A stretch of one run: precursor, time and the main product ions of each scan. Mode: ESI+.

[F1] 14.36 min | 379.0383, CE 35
'310.944' '100'; '309.966' '32'

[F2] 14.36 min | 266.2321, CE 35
'251.064' '22'; '250.107' '4'; '249.050' '14'; '248.112' '15'; '237.931' '100'; '207.143' '5'; '202.030' '60'; '167.034' '11'; '166.083' '11'; '161.062' '5'

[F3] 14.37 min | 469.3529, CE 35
'451.199' '67'; '438.931' '100'; '425.205' '49'; '406.213' '27'; '389.332' '30'; '363.061' '45'; '346.246' '35'; '313.077' '54'; '303.285' '27'; '209.164' '66'

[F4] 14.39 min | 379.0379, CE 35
'310.953' '100'; '309.952' '32'

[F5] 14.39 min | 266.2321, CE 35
'250.964' '13'; '249.208' '26'; '239.098' '8'; '237.984' '100'; '224.907' '4'; '202.037' '38'; '174.016' '10'; '167.139' '5'; '166.058' '9'; '161.126' '4'

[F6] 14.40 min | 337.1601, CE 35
'328.391' '5'; '320.069' '15'; '319.357' '24'; '318.260' '5'; '309.044' '4'; '290.894' '13'; '158.156' '100'

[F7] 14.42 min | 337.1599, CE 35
'328.325' '4'; '322.099' '5'; '321.115' '5'; '319.880' '38'; '318.807' '17'; '291.008' '22'; '218.977' '4'; '158.133' '100'

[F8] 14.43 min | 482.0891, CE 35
'465.327' '38'; '464.359' '100'; '447.404' '26'; '441.021' '10'; '411.315' '22'; '396.345' '12'; '393.373' '17'; '367.217' '73'; '320.241' '30'; '283.081' '19'

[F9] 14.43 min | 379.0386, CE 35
'310.974' '100'; '309.999' '34'

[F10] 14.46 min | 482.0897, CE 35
'473.859' '22'; '465.144' '74'; '463.194' '38'; '393.044' '43'; '384.936' '70'; '367.186' '21'; '364.089' '26'; '335.159' '58'; '320.124' '100'; '204.229' '34'

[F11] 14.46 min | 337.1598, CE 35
'320.093' '18'; '319.155' '30'; '291.043' '23'; '158.193' '100'

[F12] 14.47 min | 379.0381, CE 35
'310.968' '100'; '310.082' '42'

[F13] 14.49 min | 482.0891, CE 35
'473.383' '45'; '465.229' '100'; '464.261' '57'; '442.687' '49'; '434.294' '53'; '417.916' '40'; '395.751' '26'; '356.216' '27'; '320.145' '77'; '235.278' '30'

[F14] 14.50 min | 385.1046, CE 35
'367.087' '7'; '223.065' '100'

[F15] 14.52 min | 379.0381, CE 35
'310.962' '100'; '310.035' '38'

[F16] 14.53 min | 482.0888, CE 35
'465.185' '43'; '464.453' '100'; '463.450' '27'; '399.960' '19'; '388.927' '20'; '384.858' '85'; '383.873' '23'; '357.774' '15'; '337.276' '22'; '320.165' '41'

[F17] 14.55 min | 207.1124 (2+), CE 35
'190.167' '9'; '189.013' '14'; '151.178' '100'; '146.216' '9'; '145.144' '40'; '133.186' '58'; '119.146' '4'; '89.168' '24'

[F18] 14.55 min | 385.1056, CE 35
'367.018' '7'; '352.137' '4'; '223.037' '100'; '146.076' '8'

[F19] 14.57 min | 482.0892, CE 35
'465.136' '32'; '464.145' '28'; '463.209' '12'; '446.412' '16'; '441.158' '13'; '384.965' '100'; '320.195' '77'; '297.208' '12'; '283.019' '13'; '253.067' '15'

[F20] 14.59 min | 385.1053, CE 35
'366.998' '7'; '352.159' '5'; '223.049' '100'

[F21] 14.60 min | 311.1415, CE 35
'166.125' '100'; '120.190' '5'

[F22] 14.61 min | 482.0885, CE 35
'464.729' '68'; '384.783' '40'; '369.854' '11'; '367.301' '12'; '320.247' '100'; '319.056' '18'; '301.075' '20'; '253.279' '16'; '239.193' '12'; '235.215' '16'

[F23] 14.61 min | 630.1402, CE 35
'611.296' '41'; '575.713' '46'; '565.756' '40'; '549.767' '33'; '465.032' '38'; '410.144' '63'; '400.112' '33'; '384.962' '100'; '376.047' '51'; '329.103' '36'

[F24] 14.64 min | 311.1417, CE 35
'166.108' '100'; '120.224' '6'

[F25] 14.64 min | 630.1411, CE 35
'612.078' '20'; '514.371' '23'; '465.058' '27'; '458.281' '26'; '446.895' '12'; '436.203' '12'; '427.981' '17'; '417.274' '12'; '412.345' '19'; '384.998' '100'

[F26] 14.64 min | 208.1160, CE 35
'190.123' '100'; '188.120' '21'; '185.148' '24'; '180.115' '12'; '167.070' '90'; '162.200' '11'; '152.164' '54'; '151.112' '22'; '138.121' '37'; '134.087' '11'

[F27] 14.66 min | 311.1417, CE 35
'166.163' '100'; '120.139' '6'

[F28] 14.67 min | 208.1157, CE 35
'191.065' '17'; '190.158' '64'; '188.090' '33'; '184.992' '15'; '166.863' '100'; '162.152' '17'; '152.164' '89'; '151.093' '26'; '145.040' '16'; '138.097' '32'

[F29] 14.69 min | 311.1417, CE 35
'166.103' '100'; '120.157' '6'

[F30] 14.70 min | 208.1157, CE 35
'191.001' '11'; '190.046' '90'; '188.040' '28'; '185.014' '36'; '180.046' '15'; '176.222' '13'; '166.989' '100'; '165.992' '17'; '152.116' '61'; '151.178' '57'

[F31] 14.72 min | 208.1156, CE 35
'190.209' '55'; '184.934' '28'; '180.186' '14'; '167.066' '100'; '161.976' '14'; '152.111' '49'; '151.129' '28'; '146.159' '22'; '138.149' '24'; '134.169' '24'

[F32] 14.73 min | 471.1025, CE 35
'453.160' '36'; '407.011' '6'; '396.134' '80'; '342.092' '100'; '325.031' '6'; '308.167' '31'; '274.265' '5'; '266.965' '9'; '256.040' '7'; '179.104' '14'

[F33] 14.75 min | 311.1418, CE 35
'294.234' '4'; '283.051' '12'; '247.064' '7'; '182.113' '54'; '166.165' '100'; '165.128' '12'

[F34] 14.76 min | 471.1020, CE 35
'453.020' '26'; '407.210' '5'; '396.141' '70'; '342.089' '100'; '325.047' '6'; '308.125' '31'; '274.079' '5'; '267.006' '9'; '256.194' '8'; '179.142' '9'

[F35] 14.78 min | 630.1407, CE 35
'612.368' '100'; '516.974' '38'; '500.369' '21'; '470.003' '22'; '455.673' '21'; '437.084' '22'; '428.268' '27'; '417.279' '47'; '385.031' '48'; '243.879' '21'

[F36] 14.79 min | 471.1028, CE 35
'453.149' '24'; '407.024' '4'; '396.031' '69'; '342.083' '100'; '325.111' '7'; '308.125' '33'; '274.127' '5'; '267.085' '9'; '256.148' '4'; '179.169' '11'

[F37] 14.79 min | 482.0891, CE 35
'465.278' '25'; '464.267' '24'; '463.187' '17'; '451.975' '22'; '412.175' '12'; '410.501' '11'; '384.853' '100'; '366.293' '23'; '336.991' '15'; '301.058' '12'

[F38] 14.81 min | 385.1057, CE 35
'367.013' '6'; '352.014' '4'; '223.029' '100'; '146.156' '9'

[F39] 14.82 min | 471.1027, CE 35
'453.136' '21'; '396.083' '64'; '342.102' '100'; '324.922' '7'; '308.133' '22'; '274.208' '4'; '267.040' '4'; '256.204' '6'; '179.096' '8'

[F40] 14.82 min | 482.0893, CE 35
'465.279' '50'; '464.062' '88'; '447.313' '11'; '384.919' '100'; '349.082' '20'; '310.329' '10'; '294.334' '12'; '288.239' '13'; '283.084' '10'; '195.244' '17'

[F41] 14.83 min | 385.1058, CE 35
'367.002' '6'; '223.060' '100'; '146.105' '9'

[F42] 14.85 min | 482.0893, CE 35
'473.327' '18'; '464.750' '19'; '464.009' '54'; '433.088' '14'; '413.155' '29'; '384.794' '100'; '376.363' '20'; '370.372' '14'; '337.165' '19'; '205.055' '15'

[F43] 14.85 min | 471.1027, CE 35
'453.079' '23'; '396.029' '70'; '342.064' '100'; '325.045' '6'; '308.041' '29'; '274.145' '5'; '267.008' '9'; '256.188' '6'; '179.152' '9'; '158.133' '5'

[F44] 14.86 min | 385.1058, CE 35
'367.005' '6'; '223.081' '100'; '146.139' '10'

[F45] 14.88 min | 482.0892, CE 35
'465.512' '12'; '454.199' '34'; '443.988' '18'; '437.024' '12'; '424.070' '15'; '384.911' '100'; '377.029' '22'; '337.151' '17'; '320.051' '40'; '278.286' '15'

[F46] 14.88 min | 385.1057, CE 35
'367.122' '7'; '352.109' '5'; '223.045' '100'

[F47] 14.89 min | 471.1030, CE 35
'453.022' '34'; '396.132' '71'; '342.021' '100'; '325.195' '8'; '308.155' '28'; '278.153' '5'; '274.167' '4'; '267.064' '9'; '199.172' '5'; '179.142' '10'

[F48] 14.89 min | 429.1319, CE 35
'307.781' '11'; '146.086' '100'

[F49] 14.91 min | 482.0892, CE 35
'465.386' '21'; '464.302' '100'; '441.362' '15'; '440.540' '22'; '384.795' '74'; '366.332' '17'; '320.118' '61'; '278.072' '20'; '253.084' '16'; '205.213' '18'

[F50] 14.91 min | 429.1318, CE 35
'308.074' '9'; '307.323' '5'; '146.111' '100'

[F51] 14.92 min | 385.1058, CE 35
'366.993' '6'; '352.031' '5'; '223.029' '100'; '146.064' '11'

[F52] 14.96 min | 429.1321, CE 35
'307.879' '11'; '146.089' '100'

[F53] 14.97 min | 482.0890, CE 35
'465.424' '63'; '464.053' '77'; '424.804' '52'; '389.256' '24'; '384.912' '30'; '352.942' '19'; '337.044' '24'; '320.114' '100'; '294.355' '18'; '225.206' '30'

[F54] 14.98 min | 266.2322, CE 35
'251.082' '14'; '249.016' '15'; '248.134' '10'; '238.058' '100'; '230.046' '5'; '223.054' '5'; '203.122' '9'; '202.073' '61'; '166.957' '5'; '166.036' '7'

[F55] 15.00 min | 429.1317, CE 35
'307.844' '10'; '146.048' '100'

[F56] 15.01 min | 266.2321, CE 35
'251.077' '33'; '250.122' '12'; '249.090' '15'; '248.134' '12'; '238.939' '6'; '238.038' '100'; '223.017' '7'; '202.058' '64'; '167.132' '6'; '138.025' '7'

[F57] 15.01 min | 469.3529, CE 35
'460.396' '85'; '450.963' '100'; '442.908' '91'; '427.035' '44'; '417.952' '81'; '407.824' '96'; '401.775' '71'; '389.073' '51'; '371.124' '63'; '351.821' '42'

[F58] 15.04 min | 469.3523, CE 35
'457.725' '53'; '451.075' '100'; '446.730' '32'; '437.195' '54'; '428.284' '44'; '424.868' '35'; '324.122' '80'; '307.105' '47'; '305.908' '36'; '280.194' '31'

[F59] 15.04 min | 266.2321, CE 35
'257.709' '9'; '251.054' '25'; '249.158' '7'; '247.992' '19'; '238.026' '100'; '224.891' '6'; '222.173' '6'; '203.166' '5'; '202.064' '55'; '173.999' '9'

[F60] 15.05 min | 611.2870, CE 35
'578.234' '35'; '450.188' '17'; '449.195' '100'; '448.206' '43'; '437.171' '14'; '399.295' '13'; '398.286' '99'; '397.289' '44'; '366.295' '11'; '195.122' '14'

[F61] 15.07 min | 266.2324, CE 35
'251.094' '14'; '249.090' '9'; '248.202' '11'; '244.968' '6'; '237.979' '100'; '220.960' '6'; '220.071' '7'; '202.123' '54'; '174.045' '12'; '166.066' '8'

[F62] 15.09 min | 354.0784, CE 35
'278.986' '10'; '225.022' '100'; '207.972' '13'; '177.137' '9'

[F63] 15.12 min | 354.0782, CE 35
'279.008' '10'; '225.102' '100'; '208.000' '12'; '177.079' '8'

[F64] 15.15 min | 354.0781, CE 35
'279.013' '10'; '225.059' '100'; '207.972' '12'; '177.150' '9'

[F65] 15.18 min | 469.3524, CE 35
'459.826' '51'; '451.130' '85'; '446.511' '34'; '432.416' '37'; '431.469' '37'; '417.653' '100'; '403.334' '43'; '378.806' '70'; '364.410' '33'; '338.921' '46'

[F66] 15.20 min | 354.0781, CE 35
'279.116' '11'; '225.035' '100'; '207.901' '11'; '177.111' '9'

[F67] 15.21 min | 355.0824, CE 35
'279.046' '8'; '226.103' '27'; '225.079' '100'; '207.889' '11'; '177.100' '8'

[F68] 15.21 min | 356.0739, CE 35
'281.049' '12'; '227.046' '100'; '226.138' '22'; '225.069' '19'; '209.960' '10'; '179.151' '5'; '177.045' '5'; '130.156' '4'

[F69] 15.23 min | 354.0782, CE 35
'279.129' '9'; '225.042' '100'; '207.878' '11'; '177.144' '8'; '130.170' '4'

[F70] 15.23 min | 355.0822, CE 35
'280.141' '9'; '279.076' '8'; '226.115' '67'; '225.075' '100'; '209.055' '7'; '207.941' '12'; '178.117' '5'; '177.073' '9'

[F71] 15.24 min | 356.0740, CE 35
'280.996' '12'; '280.039' '5'; '227.041' '100'; '226.120' '44'; '225.093' '33'; '210.016' '14'; '209.007' '4'; '179.104' '4'; '177.031' '8'; '130.072' '4'

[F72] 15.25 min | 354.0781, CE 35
'279.122' '9'; '225.003' '100'; '208.004' '13'; '177.142' '7'

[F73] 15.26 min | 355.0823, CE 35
'280.144' '5'; '279.010' '9'; '226.023' '33'; '225.066' '100'; '207.930' '11'; '177.050' '8'

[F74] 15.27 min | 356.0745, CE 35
'281.061' '11'; '227.013' '100'; '226.144' '29'; '225.090' '22'; '209.984' '11'; '209.121' '4'; '179.154' '5'; '177.137' '5'

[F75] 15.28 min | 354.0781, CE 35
'278.988' '11'; '225.041' '100'; '207.979' '13'; '177.125' '8'

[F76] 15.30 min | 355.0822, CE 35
'280.053' '6'; '278.997' '8'; '226.021' '34'; '225.009' '100'; '208.931' '4'; '207.963' '12'; '177.036' '7'

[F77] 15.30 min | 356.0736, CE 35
'281.116' '11'; '280.116' '6'; '227.009' '100'; '226.143' '47'; '224.998' '30'; '210.017' '13'; '209.091' '6'; '179.132' '5'; '177.036' '7'; '130.173' '5'

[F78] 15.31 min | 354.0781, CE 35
'279.051' '10'; '224.992' '100'; '208.014' '13'; '177.148' '8'

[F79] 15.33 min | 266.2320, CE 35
'251.024' '21'; '249.156' '12'; '248.042' '14'; '238.078' '100'; '202.075' '32'; '174.061' '7'; '167.076' '8'; '166.052' '9'; '136.000' '9'; '119.106' '9'

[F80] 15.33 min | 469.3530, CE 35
'459.936' '72'; '458.503' '44'; '457.663' '46'; '452.398' '100'; '424.223' '87'; '423.028' '58'; '417.483' '87'; '410.493' '54'; '391.191' '56'; '370.309' '94'

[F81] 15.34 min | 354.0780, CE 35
'279.051' '10'; '225.060' '100'; '207.979' '12'; '177.146' '7'

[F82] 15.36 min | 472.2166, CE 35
'251.108' '100'

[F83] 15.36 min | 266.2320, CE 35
'251.078' '37'; '249.176' '21'; '248.158' '24'; '237.952' '100'; '220.083' '7'; '202.105' '75'; '174.012' '10'; '166.106' '20'; '136.090' '14'; '119.077' '9'

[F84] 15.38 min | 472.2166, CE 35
'251.099' '100'

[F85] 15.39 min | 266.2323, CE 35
'251.065' '39'; '249.118' '38'; '248.162' '29'; '237.950' '100'; '202.042' '65'; '174.173' '10'; '167.145' '10'; '166.135' '15'; '136.073' '15'; '119.047' '15'

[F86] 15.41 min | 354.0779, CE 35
'279.094' '10'; '225.004' '100'; '208.055' '11'; '177.098' '9'; '130.086' '4'

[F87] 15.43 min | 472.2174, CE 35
'251.128' '100'

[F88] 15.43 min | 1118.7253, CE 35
'648.149' '100'

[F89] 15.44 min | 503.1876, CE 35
'390.142' '5'; '324.110' '100'; '230.103' '4'

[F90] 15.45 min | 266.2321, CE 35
'251.089' '14'; '250.147' '6'; '249.159' '15'; '248.197' '15'; '239.051' '12'; '238.024' '100'; '223.167' '7'; '202.106' '59'; '167.114' '6'; '166.101' '9'

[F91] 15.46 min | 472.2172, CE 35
'251.088' '100'

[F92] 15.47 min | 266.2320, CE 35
'257.182' '4'; '251.047' '19'; '249.086' '26'; '248.146' '14'; '238.005' '100'; '202.119' '43'; '167.124' '7'; '166.139' '5'; '136.064' '4'

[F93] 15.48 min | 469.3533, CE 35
'460.318' '13'; '451.108' '23'; '440.448' '13'; '427.748' '11'; '394.045' '100'; '385.160' '9'; '377.204' '8'; '376.388' '8'; '278.886' '18'; '260.184' '11'

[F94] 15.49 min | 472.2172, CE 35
'251.074' '100'

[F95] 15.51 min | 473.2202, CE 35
'252.177' '29'; '251.166' '100'

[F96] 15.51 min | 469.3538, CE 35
'450.995' '85'; '433.877' '11'; '396.796' '16'; '394.143' '100'; '377.058' '28'; '365.780' '12'; '348.093' '13'; '340.170' '44'; '264.930' '13'; '230.063' '14'

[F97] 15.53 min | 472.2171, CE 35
'251.157' '100'

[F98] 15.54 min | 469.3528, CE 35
'450.945' '44'; '417.475' '35'; '410.728' '11'; '408.885' '32'; '407.707' '11'; '394.166' '40'; '375.961' '17'; '354.260' '28'; '340.022' '100'; '318.049' '21'

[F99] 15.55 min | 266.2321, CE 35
'250.993' '13'; '249.210' '19'; '239.061' '5'; '237.985' '100'; '225.172' '6'; '221.866' '6'; '202.083' '58'; '174.032' '7'; '167.207' '11'; '166.029' '22'

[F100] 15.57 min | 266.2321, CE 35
'251.094' '22'; '249.242' '9'; '248.132' '9'; '237.966' '100'; '224.956' '5'; '221.071' '5'; '202.066' '52'; '174.029' '5'; '166.827' '9'; '137.970' '4'

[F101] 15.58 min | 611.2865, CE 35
'578.235' '30'; '450.227' '23'; '449.199' '100'; '448.209' '41'; '437.181' '13'; '399.359' '21'; '398.265' '96'; '397.259' '43'; '366.247' '12'; '195.128' '13'

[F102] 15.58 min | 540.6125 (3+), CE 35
'1007.901' '16'; '736.598' '100'; '693.332' '19'; '531.064' '18'; '523.281' '14'; '508.879' '33'; '495.653' '13'; '459.387' '15'; '450.329' '21'; '377.874' '19'

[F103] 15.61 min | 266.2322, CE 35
'250.920' '11'; '250.039' '6'; '249.048' '24'; '248.007' '11'; '237.990' '100'; '220.043' '8'; '202.082' '59'; '194.959' '5'; '167.046' '9'; '166.031' '9'

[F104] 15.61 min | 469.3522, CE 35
'451.951' '21'; '450.829' '25'; '448.852' '20'; '435.482' '12'; '394.959' '10'; '394.103' '41'; '377.192' '13'; '340.218' '100'; '318.016' '11'; '179.005' '15'

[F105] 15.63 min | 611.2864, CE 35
'578.253' '31'; '450.216' '23'; '449.206' '100'; '448.226' '40'; '437.185' '14'; '399.275' '18'; '398.261' '94'; '397.238' '43'; '366.283' '13'; '195.126' '14'

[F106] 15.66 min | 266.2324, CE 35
'251.048' '20'; '250.228' '7'; '249.122' '13'; '248.101' '14'; '237.960' '100'; '222.247' '11'; '202.114' '54'; '174.053' '11'; '167.092' '12'; '166.115' '23'

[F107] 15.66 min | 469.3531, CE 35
'451.256' '32'; '426.021' '13'; '418.159' '10'; '394.439' '18'; '388.181' '11'; '340.161' '100'; '322.932' '10'; '307.932' '16'; '179.200' '21'; '162.180' '12'

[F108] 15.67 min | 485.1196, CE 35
'467.103' '22'; '410.083' '34'; '356.040' '100'; '308.168' '7'; '281.068' '8'; '179.063' '7'

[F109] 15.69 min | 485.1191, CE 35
'467.078' '21'; '410.092' '29'; '356.027' '100'; '338.940' '5'; '308.160' '7'; '281.027' '9'; '179.084' '8'

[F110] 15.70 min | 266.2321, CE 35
'251.043' '22'; '250.151' '5'; '248.278' '8'; '242.941' '5'; '238.047' '100'; '222.975' '6'; '203.106' '9'; '202.120' '54'; '167.142' '6'; '166.110' '8'

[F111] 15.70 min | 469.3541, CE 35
'460.860' '20'; '451.246' '33'; '422.727' '13'; '418.300' '11'; '394.259' '23'; '340.079' '100'; '321.729' '7'; '244.973' '7'; '179.009' '23'; '162.085' '11'

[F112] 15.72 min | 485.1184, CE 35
'467.159' '28'; '410.170' '31'; '356.057' '100'; '338.953' '6'; '308.244' '8'; '281.055' '8'; '179.022' '9'

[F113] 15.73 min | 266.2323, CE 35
'250.986' '22'; '250.134' '5'; '249.162' '14'; '238.091' '100'; '223.224' '4'; '220.793' '6'; '202.046' '38'; '174.105' '4'; '167.013' '8'; '166.172' '10'

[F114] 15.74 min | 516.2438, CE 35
'457.161' '100'

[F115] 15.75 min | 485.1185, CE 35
'467.107' '22'; '410.195' '29'; '356.133' '100'; '339.138' '5'; '322.223' '5'; '308.034' '11'; '281.074' '10'; '179.030' '6'

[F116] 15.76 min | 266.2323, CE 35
'251.001' '16'; '250.027' '8'; '249.077' '14'; '248.093' '8'; '239.063' '5'; '238.017' '100'; '225.072' '7'; '202.081' '50'; '174.185' '8'; '166.129' '5'

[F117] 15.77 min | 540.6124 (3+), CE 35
'736.609' '100'; '532.893' '16'; '529.368' '26'; '517.519' '16'; '509.718' '18'; '497.413' '19'; '480.201' '22'; '475.820' '23'; '443.360' '19'; '379.293' '25'

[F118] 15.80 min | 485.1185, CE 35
'467.090' '23'; '410.157' '25'; '356.047' '100'; '339.017' '6'; '322.153' '5'; '308.183' '10'; '281.134' '7'

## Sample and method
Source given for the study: Brassica oleracea var. capitata
Instrument: LTQ-FT (Thermo Fisher Scientific)
Sample: tissue: leaf; cultivar: Satsuki Jouou; organism: Brassica oleracea var. capitata
Dataset: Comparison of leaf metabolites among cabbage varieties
